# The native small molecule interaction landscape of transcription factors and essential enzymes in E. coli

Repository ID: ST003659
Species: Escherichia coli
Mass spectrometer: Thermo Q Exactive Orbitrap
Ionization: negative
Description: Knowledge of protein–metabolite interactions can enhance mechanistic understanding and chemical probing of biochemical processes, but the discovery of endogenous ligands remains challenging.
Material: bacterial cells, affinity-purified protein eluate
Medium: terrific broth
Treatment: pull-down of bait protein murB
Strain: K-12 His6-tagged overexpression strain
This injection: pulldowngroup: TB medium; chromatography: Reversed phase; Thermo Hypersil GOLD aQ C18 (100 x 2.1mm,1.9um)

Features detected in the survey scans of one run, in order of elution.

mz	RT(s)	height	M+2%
228.123	98	2.6e4	-
152.070	98	1.7e4	-
172.105	99	2.4e4	-
1089.634	100	2.1e4	-
324.859	104	1.8e4	-
417.861	104	1.7e4	-
247.170	104	1.5e4	-
177.055	105	2.1e4	-
109.039	107	1.6e4	-
507.835	108	1.4e4	-
125.034	109	2.0e4	-
116.042	109	1.4e4	-
1012.650	111	1.7e4	-
293.175	111	1.6e4	-
125.899	112	1.9e4	-
270.215	112	1.4e4	-
209.118	113	1.4e4	-
174.949	114	1.8e4	-
355.340	114	1.6e4	-
408.854	116	3.0e4	-
649.762	116	1.8e4	-
620.782	116	1.7e4	-
673.766	117	1.9e4	-
125.899	117	1.9e4	-
693.761	117	1.7e4	-
281.160	117	1.5e4	-
216.903	117	1.4e4	-
310.877	118	8.9e4	-
350.870	118	8.5e4	-
280.880	118	3.0e4	-
840.698	118	2.6e4	-
306.859	118	2.3e4	-
197.902	118	1.6e4	-
726.746	118	1.4e4	-
158.933	118	1.3e4	-
178.933	119	1.1e5	-
346.852	119	2.5e4	-
946.663	119	2.0e4	-
145.013	119	1.2e4	-
246.903	119	1.1e4	-
